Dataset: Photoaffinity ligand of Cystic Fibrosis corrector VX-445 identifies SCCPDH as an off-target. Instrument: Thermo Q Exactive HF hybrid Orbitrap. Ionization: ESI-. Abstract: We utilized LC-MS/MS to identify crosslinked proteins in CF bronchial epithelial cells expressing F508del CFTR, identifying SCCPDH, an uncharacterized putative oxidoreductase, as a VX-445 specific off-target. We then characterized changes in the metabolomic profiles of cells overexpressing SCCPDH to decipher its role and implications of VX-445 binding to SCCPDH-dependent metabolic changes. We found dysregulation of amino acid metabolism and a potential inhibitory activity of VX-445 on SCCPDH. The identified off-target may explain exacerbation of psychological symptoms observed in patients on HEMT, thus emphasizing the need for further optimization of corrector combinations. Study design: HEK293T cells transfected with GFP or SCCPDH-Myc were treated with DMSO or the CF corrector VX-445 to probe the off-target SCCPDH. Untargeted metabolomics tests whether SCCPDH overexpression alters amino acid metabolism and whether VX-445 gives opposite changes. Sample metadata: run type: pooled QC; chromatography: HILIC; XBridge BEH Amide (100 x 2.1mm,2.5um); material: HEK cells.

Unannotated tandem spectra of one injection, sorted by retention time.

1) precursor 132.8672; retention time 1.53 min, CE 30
++++ over 50%: [132.867]
+ up to 4%: [52.844	61.197	80.267	95.142	104.938	104.995	106.332]

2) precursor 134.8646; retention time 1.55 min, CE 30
++++ over 50%: [134.865]
+ up to 4%: [51.404	52.695	54.475	65.338	93.643	95.980]

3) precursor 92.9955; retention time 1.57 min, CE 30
++++ over 50%: [92.996]
++ 4 to 15%: [57.402	59.770	87.748]

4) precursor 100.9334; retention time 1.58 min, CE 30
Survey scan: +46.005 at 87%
++++ over 50%: [100.933]
+++ 15 to 50%: [68.897]

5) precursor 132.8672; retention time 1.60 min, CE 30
++++ over 50%: [132.867]
+ up to 4%: [60.056	69.169	70.273	70.349	94.573]

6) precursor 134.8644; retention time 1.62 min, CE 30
++++ over 50%: [134.865]
+ up to 4%: [66.999	69.985	112.069]

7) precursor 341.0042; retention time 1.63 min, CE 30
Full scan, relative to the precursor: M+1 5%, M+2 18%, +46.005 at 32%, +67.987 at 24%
++++ over 50%: [216.990	224.863	236.995	280.985]
+++ 15 to 50%: [88.065	93.131	172.912	303.358]

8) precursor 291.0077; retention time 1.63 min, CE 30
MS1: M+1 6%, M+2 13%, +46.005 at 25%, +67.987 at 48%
++++ over 50%: [186.999	207.006]
+++ 15 to 50%: [73.964	166.992	230.989]

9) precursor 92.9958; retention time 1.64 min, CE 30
++++ over 50%: [92.996]
++ 4 to 15%: [55.601	84.143]

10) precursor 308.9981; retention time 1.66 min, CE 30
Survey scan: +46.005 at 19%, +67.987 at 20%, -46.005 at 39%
++++ over 50%: [204.990	308.999]
+++ 15 to 50%: [196.198	209.921	224.995	240.988	249.000	262.778	268.983	288.992]

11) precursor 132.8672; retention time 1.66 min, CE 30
++++ over 50%: [132.867]
++ 4 to 15%: [70.900	86.479	90.516	91.168	124.750]

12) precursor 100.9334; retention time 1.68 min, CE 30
++++ over 50%: [57.034]
+++ 15 to 50%: [100.933]

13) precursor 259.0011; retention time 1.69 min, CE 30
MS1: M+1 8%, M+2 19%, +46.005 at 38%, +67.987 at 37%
++++ over 50%: [57.034	59.014	87.009	154.992	174.999	192.991	218.986	238.995	259.001]
+++ 15 to 50%: [101.884	168.852	176.871	195.005	230.986	241.110]

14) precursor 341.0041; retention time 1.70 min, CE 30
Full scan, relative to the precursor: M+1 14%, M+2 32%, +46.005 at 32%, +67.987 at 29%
++++ over 50%: [216.990	236.995]
+++ 15 to 50%: [65.938	103.062	165.833	220.774	280.984	300.994]

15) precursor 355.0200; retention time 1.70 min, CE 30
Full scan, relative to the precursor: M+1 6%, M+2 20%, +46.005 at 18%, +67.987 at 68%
++++ over 50%: [80.100	210.998	231.005	251.012	254.830]

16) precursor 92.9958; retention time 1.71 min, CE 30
++++ over 50%: [92.996]
++ 4 to 15%: [73.924]

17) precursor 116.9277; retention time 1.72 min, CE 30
++++ over 50%: [116.928]
+++ 15 to 50%: [99.926]
++ 4 to 15%: [59.013]
+ up to 4%: [59.075]

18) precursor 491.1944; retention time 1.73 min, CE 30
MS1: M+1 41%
++++ over 50%: [245.094]
++ 4 to 15%: [163.130	168.099	202.088]

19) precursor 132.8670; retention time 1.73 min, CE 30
++++ over 50%: [132.867]
++ 4 to 15%: [54.995]
+ up to 4%: [59.995]

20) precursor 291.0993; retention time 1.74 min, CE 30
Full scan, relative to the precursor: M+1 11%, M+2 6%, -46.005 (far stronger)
++++ over 50%: [186.999	207.006]
+++ 15 to 50%: [54.917	166.993	204.990	226.995	250.993	271.003]

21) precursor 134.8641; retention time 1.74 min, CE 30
++++ over 50%: [134.865]
+ up to 4%: [52.044	91.758]

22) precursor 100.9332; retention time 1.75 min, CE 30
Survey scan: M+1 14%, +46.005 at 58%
++++ over 50%: [100.933]
+++ 15 to 50%: [57.034]

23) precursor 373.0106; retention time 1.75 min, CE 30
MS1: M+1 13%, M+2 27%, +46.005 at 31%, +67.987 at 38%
++++ over 50%: [228.990	248.995	269.002]
+++ 15 to 50%: [173.064]

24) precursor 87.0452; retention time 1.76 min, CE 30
++++ over 50%: [87.045]
+++ 15 to 50%: [67.655	73.441]

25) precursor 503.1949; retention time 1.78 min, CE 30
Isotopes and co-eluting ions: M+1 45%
++++ over 50%: [245.094	503.194]
++ 4 to 15%: [50.961	124.077	168.100	210.851	213.104	295.283	314.104	446.450]

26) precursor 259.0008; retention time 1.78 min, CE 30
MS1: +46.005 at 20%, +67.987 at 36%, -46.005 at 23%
++++ over 50%: [154.992	174.999	230.986	238.994	259.003]
+++ 15 to 50%: [59.014	68.045	190.993	192.989	218.984]

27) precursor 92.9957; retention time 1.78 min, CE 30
++++ over 50%: [92.996]
++ 4 to 15%: [65.015	65.988	87.021]

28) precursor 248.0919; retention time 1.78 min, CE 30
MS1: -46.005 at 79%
++++ over 50%: [248.096]
+++ 15 to 50%: [169.103	205.087]
++ 4 to 15%: [177.887	180.193	184.001	184.989	198.025	204.103]
+ up to 4%: [72.901	161.098]

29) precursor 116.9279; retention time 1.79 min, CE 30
++++ over 50%: [116.928]
+++ 15 to 50%: [71.050	99.926]
+ up to 4%: [73.029	86.946]

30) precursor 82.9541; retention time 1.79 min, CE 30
++++ over 50%: [82.954]
++ 4 to 15%: [66.959]
+ up to 4%: [72.972]

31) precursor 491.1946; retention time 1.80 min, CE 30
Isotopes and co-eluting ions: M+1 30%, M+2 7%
++++ over 50%: [245.093]
++ 4 to 15%: [168.099	202.087]

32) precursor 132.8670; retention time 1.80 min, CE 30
++++ over 50%: [132.867]
+ up to 4%: [50.854	57.276	77.942	86.406	94.504]

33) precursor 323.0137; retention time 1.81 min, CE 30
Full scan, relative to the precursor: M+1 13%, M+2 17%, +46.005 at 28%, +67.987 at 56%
++++ over 50%: [127.087	178.992	198.999	219.007	282.979]
+++ 15 to 50%: [59.043	169.008	192.991	262.995	302.986]

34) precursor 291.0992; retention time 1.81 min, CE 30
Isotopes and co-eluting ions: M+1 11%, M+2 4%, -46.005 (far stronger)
++++ over 50%: [166.993	186.999]
+++ 15 to 50%: [77.924	178.052	204.989	207.005	212.929	221.103	250.994	270.980]

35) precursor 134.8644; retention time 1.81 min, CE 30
++++ over 50%: [134.865]
+ up to 4%: [66.999	71.029]

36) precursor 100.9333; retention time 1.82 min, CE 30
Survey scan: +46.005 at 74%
++++ over 50%: [100.933]
+++ 15 to 50%: [64.906	70.960]

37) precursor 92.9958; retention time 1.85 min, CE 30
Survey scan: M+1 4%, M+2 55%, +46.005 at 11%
++++ over 50%: [92.996]
++ 4 to 15%: [50.077	65.014	67.962]

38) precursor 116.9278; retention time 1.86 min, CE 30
++++ over 50%: [71.050	116.928]
+++ 15 to 50%: [73.030	99.926]

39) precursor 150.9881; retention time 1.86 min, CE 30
++++ over 50%: [150.988]
+++ 15 to 50%: [78.986]
++ 4 to 15%: [120.111]

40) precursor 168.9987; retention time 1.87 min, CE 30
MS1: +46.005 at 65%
++++ over 50%: [150.988]
+++ 15 to 50%: [122.893	152.967	168.999]

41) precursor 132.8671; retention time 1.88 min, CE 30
++++ over 50%: [132.867]
+ up to 4%: [55.537	58.432	62.878	66.228	85.072	111.574	123.235]

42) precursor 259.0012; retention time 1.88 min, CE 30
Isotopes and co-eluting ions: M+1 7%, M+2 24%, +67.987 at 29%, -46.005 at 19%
++++ over 50%: [154.992	174.999	230.987	238.993	259.001]
+++ 15 to 50%: [53.955	192.990	197.958	217.847]

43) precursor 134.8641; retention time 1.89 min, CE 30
++++ over 50%: [134.865]
+ up to 4%: [59.851	61.647	73.919	91.628	104.295	108.427	115.616	116.759	127.548]

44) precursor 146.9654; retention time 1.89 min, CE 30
++++ over 50%: [61.988]
++ 4 to 15%: [68.996	102.949]

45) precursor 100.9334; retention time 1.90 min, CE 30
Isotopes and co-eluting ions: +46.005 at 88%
++++ over 50%: [100.934]
+++ 15 to 50%: [51.557	52.162	56.270	84.756]

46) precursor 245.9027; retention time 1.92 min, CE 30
++++ over 50%: [61.988]
+++ 15 to 50%: [199.902]

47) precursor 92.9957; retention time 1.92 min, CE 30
++++ over 50%: [92.996]
++ 4 to 15%: [59.066	61.058	65.014]

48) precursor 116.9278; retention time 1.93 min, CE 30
++++ over 50%: [73.029]
++ 4 to 15%: [99.009]

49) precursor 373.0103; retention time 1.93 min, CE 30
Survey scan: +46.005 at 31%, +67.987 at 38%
++++ over 50%: [211.126	228.990	248.997	373.009]
+++ 15 to 50%: [85.109	103.859	125.840	129.112	211.254]

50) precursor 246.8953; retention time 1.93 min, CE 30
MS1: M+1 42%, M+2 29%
++++ over 50%: [61.988]
+++ 15 to 50%: [200.902	246.894]
++ 4 to 15%: [168.100	178.993	179.908	204.083	206.987	226.994]

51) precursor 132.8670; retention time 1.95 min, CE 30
++++ over 50%: [132.867]
+ up to 4%: [61.073	77.938	115.318]

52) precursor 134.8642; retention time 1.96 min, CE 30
++++ over 50%: [134.865]
+ up to 4%: [51.185	84.001]

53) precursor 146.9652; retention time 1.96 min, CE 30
++++ over 50%: [61.988]

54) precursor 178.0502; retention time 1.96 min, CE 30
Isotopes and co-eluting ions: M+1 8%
++++ over 50%: [134.061]
+++ 15 to 50%: [55.778	98.239	178.049]
++ 4 to 15%: [53.391]

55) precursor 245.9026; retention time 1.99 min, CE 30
++++ over 50%: [61.988]
+++ 15 to 50%: [199.901]

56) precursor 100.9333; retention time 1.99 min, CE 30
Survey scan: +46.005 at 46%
++++ over 50%: [100.933]
+++ 15 to 50%: [65.900	67.085]

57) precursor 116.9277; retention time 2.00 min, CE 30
++++ over 50%: [73.029]
++ 4 to 15%: [99.009	116.928]

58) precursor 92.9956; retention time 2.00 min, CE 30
++++ over 50%: [92.996]
++ 4 to 15%: [60.607	81.274]

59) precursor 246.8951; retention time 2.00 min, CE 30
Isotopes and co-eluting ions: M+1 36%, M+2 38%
++++ over 50%: [61.988]
+++ 15 to 50%: [200.901	246.895]
++ 4 to 15%: [178.992	206.988	226.994]

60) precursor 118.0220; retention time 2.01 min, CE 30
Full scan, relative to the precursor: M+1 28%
++++ over 50%: [74.033]
+++ 15 to 50%: [73.029	118.022]
++ 4 to 15%: [100.012]

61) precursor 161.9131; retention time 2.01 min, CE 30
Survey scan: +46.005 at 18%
++++ over 50%: [115.920]
+++ 15 to 50%: [61.988]
++ 4 to 15%: [161.913]

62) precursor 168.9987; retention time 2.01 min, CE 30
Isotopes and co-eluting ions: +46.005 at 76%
++++ over 50%: [122.894	150.988]
+++ 15 to 50%: [168.999]
++ 4 to 15%: [61.988	152.967]

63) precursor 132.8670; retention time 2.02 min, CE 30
++++ over 50%: [132.867]
+ up to 4%: [62.926	63.950	94.112]
